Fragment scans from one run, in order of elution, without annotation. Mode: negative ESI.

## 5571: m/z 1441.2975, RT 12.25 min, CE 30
strong (>30%): 304.260
medium (5-30%): 89.905 106.031 728.041 1021.899

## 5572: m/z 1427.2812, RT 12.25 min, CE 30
strong (>30%): 304.245 712.257
medium (5-30%): 219.865 534.117

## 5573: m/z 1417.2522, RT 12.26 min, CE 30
strong (>30%): 304.260 711.450
medium (5-30%): 74.016 846.510

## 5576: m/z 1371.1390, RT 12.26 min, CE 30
strong (>30%): 304.233 984.744 1239.042
medium (5-30%): 131.089 177.150 417.821 425.703 539.776 660.336 672.031 983.733 1312.394

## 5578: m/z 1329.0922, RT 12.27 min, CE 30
strong (>30%): 304.256 1239.041
medium (5-30%): 89.041 100.043 161.858 248.956 439.983 711.680 984.731 1075.474

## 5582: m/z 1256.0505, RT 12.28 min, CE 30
strong (>30%): 983.742 1238.042
medium (5-30%): 144.169 146.847 255.060 267.017 292.945 304.228 304.265 352.664 711.339

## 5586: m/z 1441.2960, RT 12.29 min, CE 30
strong (>30%): 304.254
medium (5-30%): 75.171 95.147 98.130 113.336 167.264 321.125

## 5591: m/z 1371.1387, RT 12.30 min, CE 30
strong (>30%): 304.232 1239.047
medium (5-30%): 104.034 131.089 170.893 386.967 585.472 706.910 712.923 984.745

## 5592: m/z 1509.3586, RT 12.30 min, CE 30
strong (>30%): 304.241 711.407
medium (5-30%): 79.171 154.290 432.837 496.412 748.574 748.747 1361.202

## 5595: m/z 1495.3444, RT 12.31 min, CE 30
strong (>30%): 304.239
medium (5-30%): 169.106 244.075 304.274 1445.382

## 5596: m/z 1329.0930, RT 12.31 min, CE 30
strong (>30%): 304.265 1239.034
medium (5-30%): 131.974 147.023 248.219 304.225 425.912 560.875 712.681 764.957 841.166 957.054

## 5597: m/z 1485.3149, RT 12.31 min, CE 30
strong (>30%): 304.238 304.274 711.360
medium (5-30%): 372.805 381.022 390.783 575.621 810.397 810.572 938.700

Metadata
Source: Homo sapiens
Instrument: Thermo Q Exactive HF hybrid Orbitrap
Run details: material: iPSC-derived cardiomyocytes; treatment: fatty acid supplementation; mass range: highmz; time: 12 days; genotype: HADHA mutant; method: reversed phase C18, negative mode
Data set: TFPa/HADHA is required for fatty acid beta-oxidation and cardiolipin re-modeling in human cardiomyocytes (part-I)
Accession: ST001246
